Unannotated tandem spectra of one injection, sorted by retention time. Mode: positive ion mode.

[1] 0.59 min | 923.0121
ProductMz	height
209.955	11
229.928	14
454.931	9
565.967	16
677.959	15
789.991	56
923.016	100

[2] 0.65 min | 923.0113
ProductMz	height
677.984	56
789.997	51
790.973	25
923.016	100

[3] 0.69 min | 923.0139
ProductMz	height
249.927	19
565.966	27
677.968	60
678.982	12
769.985	17
789.993	99
790.068	12
920.062	14
923.018	100

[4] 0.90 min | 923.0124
ProductMz	height
186.041	3
229.937	3
361.944	3
565.966	5
566.966	3
676.960	3
677.969	21
678.965	9
769.972	5
789.997	54
791.004	10
923.008	100

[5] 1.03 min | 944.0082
ProductMz	height
306.783	16
395.486	100
404.478	26
408.818	25
430.811	46
433.478	34
436.783	20
445.974	48
451.491	59
454.883	19
480.468	35
492.670	33
499.004	24
508.012	40
661.647	23
665.818	13
705.690	29
780.545	22
790.035	31
797.831	31
813.615	26
824.552	25
826.682	18
901.982	19
922.016	27
924.004	22

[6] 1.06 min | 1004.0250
ProductMz	height
203.054	11
297.207	6
426.940	6
463.089	10
541.518	11
644.089	3
713.048	3
722.877	7
756.799	8
773.947	6
777.920	7
778.816	5
787.877	7
797.837	7
836.857	5
871.074	8
878.541	4
904.706	4
922.009	12
942.195	5
944.002	100
944.325	4
944.991	29
945.259	5
997.911	5

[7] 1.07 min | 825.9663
ProductMz	height
115.090	4
209.030	9
415.816	5
520.964	5
530.730	7
536.737	4
540.879	3
572.950	6
576.736	4
582.692	4
583.917	3
602.966	4
605.032	6
610.992	6
614.870	5
638.584	5
672.728	3
676.823	4
677.991	4
781.271	4
785.195	4
789.980	4
822.012	9
823.023	8
823.679	3
825.972	100

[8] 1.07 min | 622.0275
ProductMz	height
298.065	9
374.883	10
385.049	5
402.970	12
424.812	6
455.987	19
475.069	16
477.993	19
482.860	6
491.909	16
494.823	8
527.938	12
540.006	19
542.002	7
558.028	7
622.027	100

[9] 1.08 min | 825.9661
ProductMz	height
214.923	3
471.919	4
490.752	5
525.852	2
527.080	3
542.888	3
570.809	3
576.818	4
579.930	4
594.688	7
594.931	3
596.014	4
601.109	3
613.652	3
627.312	5
633.305	3
633.496	3
651.678	3
652.962	3
671.809	6
681.863	2
689.999	5
691.999	3
695.921	3
822.025	2
823.010	3
823.254	4
825.967	100

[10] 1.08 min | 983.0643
ProductMz	height
456.484	10
570.787	5
590.908	7
613.332	4
614.778	4
634.046	6
634.102	8
654.701	6
657.836	7
676.695	6
702.736	5
705.084	7
705.572	8
773.045	11
780.867	7
788.019	6
806.023	6
820.292	3
875.817	7
877.886	6
922.014	100
923.027	23
923.143	4
932.201	6
943.996	17
945.005	7
977.696	3

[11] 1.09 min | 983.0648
ProductMz	height
258.000	6
354.985	9
359.042	7
433.501	11
476.671	6
523.834	8
526.518	9
531.005	7
540.525	13
540.875	5
551.897	8
598.629	5
619.771	9
634.969	9
642.973	5
677.195	5
755.849	5
766.768	15
774.824	7
832.720	9
863.955	6
922.013	100
923.015	38
924.023	8
943.994	22
944.090	12
945.008	7
966.892	6

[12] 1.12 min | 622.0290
ProductMz	height
228.975	14
269.932	11
271.109	6
271.945	15
274.919	9
296.977	10
354.863	10
393.968	18
413.981	8
415.977	6
416.976	12
422.763	7
432.846	7
433.863	7
433.982	7
436.130	11
462.817	5
462.907	9
475.995	10
477.989	13
487.915	12
493.016	9
540.044	13
579.141	10
585.249	12
588.286	14
602.217	13
622.035	100

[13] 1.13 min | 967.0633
ProductMz	height
412.424	11
468.902	8
571.959	11
592.077	7
596.710	8
638.768	14
707.806	8
710.807	8
712.574	5
714.926	9
724.785	6
738.603	5
777.927	6
859.869	5
922.009	100
923.024	5

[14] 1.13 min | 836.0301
ProductMz	height
255.105	7
270.177	9
282.075	9
311.050	9
358.071	8
360.020	7
410.039	7
410.880	13
446.864	7
480.878	9
512.418	9
555.748	7
560.028	8
577.838	9
587.721	9
606.992	9
615.220	6
622.782	6
622.946	6
661.354	12
667.931	13
681.970	8
712.704	6
773.086	7
807.996	81
809.006	8
810.984	7
836.030	100

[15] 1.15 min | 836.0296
ProductMz	height
275.096	16
280.980	10
433.973	18
450.834	14
493.892	13
535.048	9
550.901	8
585.224	7
600.707	9
600.947	8
607.909	10
619.190	9
619.371	12
632.875	19
638.964	8
639.755	8
649.179	15
650.630	7
652.055	7
661.138	6
663.920	15
695.119	7
730.900	8
742.828	9
807.484	9
807.994	100
809.000	20
836.039	78

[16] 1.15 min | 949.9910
ProductMz	height
447.963	8
458.981	7
499.015	12
507.507	19
516.512	10
615.044	10
631.295	13
672.649	8
698.765	6
702.644	6
712.906	7
723.221	13
733.580	10
768.782	6
783.408	10
804.815	18
817.682	7
827.952	12
848.513	7
848.891	7
875.786	7
903.008	12
922.000	100
922.994	10
923.070	13
941.501	12
942.497	9
946.002	19

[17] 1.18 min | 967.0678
ProductMz	height
386.866	15
424.987	17
466.873	23
478.148	13
490.937	16
498.958	12
536.736	12
536.822	12
576.990	14
600.717	13
621.058	11
635.765	14
655.883	18
657.026	17
705.983	13
736.935	12
740.276	15
747.940	15
768.231	15
781.107	12
836.851	12
848.682	12
871.749	12
897.179	18
901.915	12
922.011	100
922.977	22
944.004	17

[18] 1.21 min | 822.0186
ProductMz	height
235.092	13
283.120	20
320.750	9
325.148	25
388.866	20
504.205	21
517.980	29
535.116	11
544.766	12
560.847	8
581.958	13
587.881	16
593.204	13
651.851	15
675.019	14
718.861	11
721.899	9
725.048	17
729.119	15
747.004	9
748.970	17
765.408	7
822.013	100

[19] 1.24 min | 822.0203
ProductMz	height
305.990	13
352.871	10
407.741	11
420.994	11
499.040	15
504.678	7
533.065	10
546.962	9
550.136	15
559.026	13
581.971	9
602.810	18
630.612	11
652.018	14
662.749	8
689.992	9
693.909	11
693.987	10
696.801	18
696.941	13
698.247	11
698.416	6
699.897	9
704.896	8
711.086	6
720.882	10
731.888	15
822.012	100

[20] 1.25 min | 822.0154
ProductMz	height
348.840	20
378.870	14
453.024	13
454.999	23
460.796	19
472.836	13
538.043	7
554.909	12
556.701	10
573.970	10
583.820	15
591.214	16
614.040	15
621.884	12
626.783	17
643.420	17
656.948	18
657.601	18
676.656	26
682.057	11
695.156	12
748.945	22
822.014	100

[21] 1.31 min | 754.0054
ProductMz	height
268.103	13
410.726	7
418.886	8
460.874	8
463.809	8
494.970	8
498.919	8
517.764	16
518.847	10
522.856	10
527.494	13
539.851	8
548.863	18
559.859	8
577.364	4
579.841	12
579.929	5
581.483	4
616.099	6
639.994	13
652.138	11
677.148	6
708.017	14
711.960	100
712.956	14
713.945	15
714.015	8
714.965	9

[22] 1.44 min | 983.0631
ProductMz	height
340.950	10
389.972	7
472.068	8
485.124	3
556.952	9
614.942	8
620.701	4
693.689	4
700.766	5
711.065	10
726.787	9
741.014	9
741.991	5
743.978	4
755.798	8
768.968	7
774.701	5
790.966	7
792.807	7
815.943	6
843.761	7
911.595	7
922.007	100
923.015	35
924.032	7
943.984	9

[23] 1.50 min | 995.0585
ProductMz	height
433.495	18
453.098	13
480.792	15
558.934	10
570.892	10
578.816	7
594.339	12
672.930	6
681.684	8
741.691	9
749.936	9
803.755	11
804.699	5
810.042	8
817.955	8
822.582	8
840.883	6
858.726	11
876.790	15
922.002	100
923.021	46
979.985	13

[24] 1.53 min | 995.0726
ProductMz	height
227.114	16
321.941	18
441.406	29
501.179	25
508.957	10
509.168	10
528.811	12
574.910	7
603.123	9
657.007	6
659.390	6
670.706	15
670.835	11
691.947	24
719.040	10
748.915	14
756.856	7
812.681	13
827.599	10
837.253	7
845.034	7
880.634	9
881.979	14
922.005	100
923.000	22
923.456	10
923.998	6
949.979	13

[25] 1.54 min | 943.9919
ProductMz	height
257.068	3
288.919	3
322.399	5
405.076	3
413.966	3
443.134	4
452.495	4
480.478	5
498.491	7
506.731	3
507.989	4
602.929	2
639.011	2
648.900	2
678.021	3
681.912	2
688.594	2
691.002	2
720.555	2
726.714	4
750.921	3
770.015	3
790.008	3
790.087	3
793.387	3
794.866	3
902.000	5
943.993	100

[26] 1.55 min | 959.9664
ProductMz	height
304.238	7
389.078	18
442.484	13
550.676	6
654.808	13
672.794	7
694.689	13
733.054	7
734.836	15
737.031	17
744.918	9
752.466	11
754.790	10
780.923	6
797.027	12
822.858	7
826.672	11
839.659	16
848.796	6
864.616	9
901.988	5
902.443	11
903.011	10
957.991	100

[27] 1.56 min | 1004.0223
ProductMz	height
503.106	5
594.442	6
656.599	4
668.849	6
669.953	6
700.952	7
745.747	4
766.696	7
771.228	5
776.695	3
780.081	12
783.578	7
793.372	3
796.806	3
829.134	4
840.191	6
846.991	3
868.224	5
890.767	4
898.944	5
902.029	6
922.035	7
923.013	5
925.623	3
943.994	100
944.559	6
945.002	30
945.999	6

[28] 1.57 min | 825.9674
ProductMz	height
289.983	6
445.998	3
455.220	5
457.944	4
459.156	3
468.968	5
504.450	5
519.781	4
524.524	5
525.030	5
593.809	3
605.943	6
610.919	5
611.810	3
628.747	4
630.871	5
654.289	7
690.000	3
693.953	4
746.198	4
753.096	4
783.916	3
807.853	5
822.006	24
823.009	8
823.068	5
823.118	4
825.966	100

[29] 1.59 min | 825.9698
ProductMz	height
274.081	6
327.986	11
369.974	5
378.977	4
393.002	4
436.828	6
470.898	6
472.865	7
489.127	6
499.852	5
510.735	6
529.705	5
559.826	5
573.962	4
574.898	5
591.328	4
594.837	8
604.733	5
609.903	8
610.815	3
689.986	4
693.925	7
729.657	5
741.843	5
821.990	6
822.028	12
823.016	5
825.961	100

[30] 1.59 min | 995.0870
ProductMz	height
480.473	14
486.711	8
592.735	8
644.796	9
647.034	11
648.869	7
648.967	8
650.841	6
689.990	5
722.917	12
727.023	10
755.742	8
761.692	8
844.750	8
861.024	8
888.929	7
899.880	7
920.543	4
922.020	100
922.142	7
923.004	16
923.054	8
924.100	10
975.735	7
979.932	7

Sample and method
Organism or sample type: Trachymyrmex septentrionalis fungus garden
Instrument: maXis
Study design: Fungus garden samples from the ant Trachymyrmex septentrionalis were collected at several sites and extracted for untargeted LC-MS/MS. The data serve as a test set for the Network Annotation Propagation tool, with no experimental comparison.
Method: C18 reversed phase, ESI, maXis Q-TOF
Extract: dichloromethane/methanol
Material: fungus garden
Project: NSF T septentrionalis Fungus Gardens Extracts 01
